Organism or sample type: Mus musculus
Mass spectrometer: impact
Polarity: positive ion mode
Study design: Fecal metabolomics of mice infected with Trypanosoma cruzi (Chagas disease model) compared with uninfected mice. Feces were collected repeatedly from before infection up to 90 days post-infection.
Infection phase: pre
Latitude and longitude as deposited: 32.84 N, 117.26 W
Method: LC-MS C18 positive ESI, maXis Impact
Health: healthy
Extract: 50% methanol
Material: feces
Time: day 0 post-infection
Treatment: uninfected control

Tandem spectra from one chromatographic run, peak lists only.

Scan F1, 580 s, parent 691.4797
691.471/4732
689.453/4903
688.788/5009
688.463/9999
688.124/6557
447.297/3949
175.139/4820
133.092/3460
117.097/7170
99.086/3647

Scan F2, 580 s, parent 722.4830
722.484/9999
621.421/996
563.381/838
505.339/1054
447.296/1456
389.253/894
175.139/1160
117.096/1911
115.081/822
87.050/757

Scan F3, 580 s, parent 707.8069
707.808/9999
621.419/823
563.378/731
505.333/663
447.289/755
175.138/988
133.091/1031
117.096/1255
115.080/727
99.086/726

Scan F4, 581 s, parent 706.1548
703.130/5888
702.799/8451
702.464/4287
563.378/4360
505.337/3715
447.294/4875
175.137/6557
133.091/4521
117.096/9999
99.087/3828

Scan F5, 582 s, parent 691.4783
691.477/6247
688.456/5805
688.121/5872
563.373/3948
505.330/4144
233.178/3772
175.138/8170
133.091/4155
117.096/9999
87.050/5167

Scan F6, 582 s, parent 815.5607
815.563/9999
813.898/1723
813.563/3344
813.228/4802
812.894/3772
505.338/889
447.295/929
389.254/858
175.138/911
117.096/1186

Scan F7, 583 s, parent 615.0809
615.081/9999
563.382/647
505.334/1075
463.289/600
447.294/994
446.283/778
389.255/1293
175.138/909
117.096/1349
99.087/641

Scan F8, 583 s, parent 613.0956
611.389/9799
505.334/5278
467.308/4096
463.289/4704
447.294/9491
405.249/4907
389.255/8817
347.202/4113
175.136/5244
117.096/9999

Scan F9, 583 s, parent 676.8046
674.957/2830
674.704/6901
674.455/9999
674.205/9095
673.955/8781
673.787/2381
673.451/2186
447.294/2297
175.137/2439
117.096/2672

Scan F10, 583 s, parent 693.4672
693.464/9999
690.468/1305
679.460/879
621.412/1101
505.337/1378
447.287/1493
389.251/1520
175.137/1302
117.097/1666
99.086/956

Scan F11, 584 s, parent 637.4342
637.434/9999
615.416/4370
563.378/5015
505.337/3692
467.308/3674
447.293/5331
438.289/3658
389.252/4558
175.137/4370
117.095/4321

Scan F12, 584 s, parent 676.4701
674.954/2637
674.702/5287
674.457/7507
674.205/9999
673.954/6860
673.452/3059
505.333/2858
175.139/2429
157.127/2536
117.097/2616

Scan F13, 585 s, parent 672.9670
669.931/5107
621.419/6879
505.335/5815
447.295/4768
389.250/5580
233.179/5043
175.137/8481
157.126/5673
133.092/6103
117.096/9999

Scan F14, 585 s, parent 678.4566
678.455/9999
676.455/1285
675.953/2719
675.449/3205
563.373/1017
505.336/1155
447.297/1019
389.254/1050
175.138/1217
117.096/1080

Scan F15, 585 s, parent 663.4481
663.446/9999
621.416/698
505.337/729
447.296/707
446.288/739
389.252/762
175.138/1095
133.091/646
117.096/1555
87.049/673

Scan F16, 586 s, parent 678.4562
678.456/9999
676.451/935
675.952/2178
675.450/2905
621.415/979
505.334/958
447.292/1159
389.252/1091
175.137/841
117.097/1471

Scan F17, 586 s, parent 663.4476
663.447/9999
621.417/640
563.377/637
505.335/921
447.295/805
432.273/599
389.253/873
175.137/799
133.091/605
117.097/876

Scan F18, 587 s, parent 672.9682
621.418/5186
563.378/5740
505.337/6476
447.297/6462
389.253/5559
233.178/4484
175.137/7438
157.126/5956
133.091/4531
117.096/9999

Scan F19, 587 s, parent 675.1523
673.449/9983
673.110/9999
672.775/8611
621.417/3750
563.383/3297
505.338/3404
447.296/5596
389.255/4578
175.136/3176
117.096/6559

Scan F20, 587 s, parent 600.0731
600.072/9999
563.385/505
535.355/429
505.329/544
477.305/633
447.300/1037
419.265/555
395.254/429
389.252/750
117.095/569

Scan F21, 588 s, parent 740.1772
737.495/8246
737.156/5869
736.821/6401
736.477/3864
177.118/4343
175.137/7651
157.125/3520
133.091/4494
117.096/9999
99.086/4777

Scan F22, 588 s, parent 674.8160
673.111/9794
672.776/9999
621.419/2066
563.378/2158
505.335/2178
447.294/3105
409.271/1697
389.252/3134
175.137/2873
117.096/3091

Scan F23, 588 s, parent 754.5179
751.495/6620
751.159/7104
679.458/4960
467.310/4904
447.295/4675
438.289/4697
233.178/4934
175.137/9999
117.096/9608
87.050/4711

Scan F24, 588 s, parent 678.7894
678.788/9999
676.455/1532
675.950/3225
675.448/2391
563.377/1466
505.333/2059
447.291/2093
389.253/1788
175.137/1937
117.097/2193

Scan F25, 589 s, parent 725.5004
722.811/4301
722.485/9999
722.146/3813
721.989/6210
721.736/5673
233.179/4250
175.137/6279
133.090/3830
117.096/7514
89.066/3466

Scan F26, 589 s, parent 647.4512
623.398/8056
621.421/6742
563.375/7406
505.335/7250
447.294/9999
389.253/5732
233.178/5434
175.136/9506
117.096/8725
115.079/4929

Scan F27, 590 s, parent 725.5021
722.815/4575
722.486/9999
722.243/5097
722.146/6039
721.985/5527
175.139/8398
133.092/4018
117.096/9735
99.087/4763
87.050/4482

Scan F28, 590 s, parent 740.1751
737.493/7250
737.157/6298
736.820/7148
736.484/9999
447.288/4414
175.139/6078
157.126/3960
133.091/4033
117.096/6464
115.081/4521

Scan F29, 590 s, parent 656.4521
653.681/4399
653.429/5190
634.431/5244
563.376/5434
505.333/4926
447.294/8134
435.260/4167
175.138/6035
157.127/4314
117.096/9999

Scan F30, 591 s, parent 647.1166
644.097/5966
643.763/5444
621.421/4885
563.377/4355
505.337/7114
447.296/9999
391.231/4399
389.252/4914
175.138/4772
117.097/9755

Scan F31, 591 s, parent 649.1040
649.104/9999
621.415/771
563.378/673
505.333/1139
468.304/832
447.295/1308
410.261/604
389.253/1041
175.137/1032
117.096/1022

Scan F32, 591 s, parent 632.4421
629.418/5161
621.423/6523
563.378/6132
505.338/5141
447.294/9999
389.253/8456
157.110/4477
117.096/8490
115.080/4184
99.086/4218

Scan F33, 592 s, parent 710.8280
708.144/3327
707.799/5844
707.469/6371
233.177/3933
175.139/6479
157.128/3205
133.091/3230
117.095/9999
115.081/3581
99.085/3725

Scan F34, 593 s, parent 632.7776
621.418/5600
563.379/6513
505.337/7646
463.294/5019
447.293/9999
446.285/4238
389.252/7997
175.135/6254
117.097/8095
87.050/4160

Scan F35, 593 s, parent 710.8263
707.803/7265
707.467/9907
505.331/6234
447.290/4591
233.177/5020
175.137/7622
133.090/5285
117.096/9999
115.080/6469
99.086/5571

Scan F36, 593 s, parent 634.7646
634.762/9999
631.908/878
631.409/1147
563.375/833
505.335/1170
475.312/852
447.293/1315
389.251/1561
380.248/711
117.096/837

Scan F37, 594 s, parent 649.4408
649.436/9999
647.436/1123
621.421/1227
563.379/1239
505.334/1676
468.303/1230
447.296/1941
389.256/1627
175.138/1258
117.096/1553

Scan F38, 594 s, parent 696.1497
693.463/5000
693.130/6342
692.791/5458
679.457/4831
447.297/4582
175.137/8764
157.128/5117
133.091/5898
117.096/9999
87.050/4453

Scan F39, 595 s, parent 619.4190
619.419/9999
617.408/526
563.378/676
505.334/883
482.317/536
477.301/478
447.295/803
419.264/703
389.252/845
117.097/653

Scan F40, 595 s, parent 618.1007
615.914/7421
615.666/9999
615.422/6318
593.390/3762
563.377/3493
505.338/6298
477.311/4123
447.294/7987
389.254/7001
117.097/4155

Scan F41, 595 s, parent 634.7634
634.763/9999
621.414/1075
563.374/1189
505.335/1284
447.296/1850
405.249/938
389.252/1566
388.246/904
175.137/810
117.096/1024

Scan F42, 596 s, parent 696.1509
693.131/4492
692.797/4958
621.423/4165
505.339/4411
447.294/4765
389.255/5995
175.137/7265
133.092/4611
117.096/9999
99.086/4648

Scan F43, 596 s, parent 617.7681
615.923/9984
615.670/9999
615.420/6938
593.388/5947
563.379/6562
505.333/9569
447.294/8544
419.267/7406
389.254/9506
117.096/7314

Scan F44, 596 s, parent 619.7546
619.756/9999
563.376/574
505.336/646
477.303/505
453.299/576
447.297/914
419.267/428
389.254/720
313.203/395
117.096/608

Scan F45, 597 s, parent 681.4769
679.453/9384
679.203/6069
678.791/5219
678.450/9965
621.423/5493
505.334/6816
447.292/6298
175.137/9604
117.096/9999
99.085/6000

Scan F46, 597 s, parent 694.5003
692.797/5424
692.459/9999
692.122/6215
679.463/2856
621.421/2856
563.375/2754
447.292/4011
389.253/3361
175.137/4536
117.096/4831

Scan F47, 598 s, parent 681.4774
679.455/9999
678.455/4250
678.117/3884
621.417/4716
563.377/4772
505.337/5219
447.295/5278
389.252/5209
175.138/4697
117.097/6972

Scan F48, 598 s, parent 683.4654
683.462/9999
667.422/913
621.419/1120
563.377/978
505.333/1321
461.299/1002
447.293/1680
389.255/1059
175.137/1250
117.096/1934

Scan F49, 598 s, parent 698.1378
698.137/9999
696.468/942
679.461/1115
621.420/994
563.380/1271
505.336/1702
447.296/1499
389.254/1223
175.138/1484
117.095/1807

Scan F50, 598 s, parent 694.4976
692.795/7900
692.459/9999
692.126/9003
679.462/3000
563.379/2690
505.335/3598
447.296/3527
389.253/2370
175.137/2946
117.096/5673

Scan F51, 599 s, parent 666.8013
663.953/3652
663.777/2494
663.703/6430
663.449/9999
663.198/6640
563.380/3154
505.334/3828
447.292/2514
175.137/3000
117.096/3855

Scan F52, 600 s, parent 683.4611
683.462/9999
679.462/967
621.419/975
563.378/1236
505.336/1313
447.293/1536
409.268/842
389.253/1484
175.137/887
117.096/1817

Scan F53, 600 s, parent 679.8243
678.118/6298
677.783/9999
677.448/9857
621.419/3545
563.380/2954
505.336/3767
447.295/4301
389.254/3506
175.137/3325
117.096/4531

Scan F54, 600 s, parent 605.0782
605.078/9999
603.407/1056
563.386/502
505.337/865
491.319/499
447.294/607
433.278/645
389.255/599
375.240/481
117.096/421

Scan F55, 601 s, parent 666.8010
663.945/2632
663.699/4948
663.451/9999
663.203/5839
563.378/3005
505.339/3125
447.296/4636
389.256/2934
175.137/3711
117.097/4592

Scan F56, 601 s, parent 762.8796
761.178/9999
760.844/6806
737.503/1816
563.376/1763
505.337/1658
496.333/1739
467.311/2179
438.291/1764
175.138/1799
117.096/1992

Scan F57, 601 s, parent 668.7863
668.788/9999
621.421/1320
563.377/1147
505.336/1599
497.320/796
447.295/1856
389.253/1304
186.129/825
175.138/1026
117.096/1166

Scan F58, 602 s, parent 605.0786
605.078/9999
603.409/1157
563.381/521
549.362/468
505.332/377
491.323/393
447.296/728
433.279/497
389.253/555
117.097/651

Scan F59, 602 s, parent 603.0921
563.381/9999
549.361/5576
518.343/4725
505.335/6404
447.294/8824
433.276/7214
431.282/5486
389.257/6957
375.237/6129
117.098/4493

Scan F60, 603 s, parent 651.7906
649.437/3699
621.422/6608
563.376/5601
521.329/3592
505.335/6826
447.294/9014
405.249/4719
389.253/5699
175.137/6156
117.096/9999
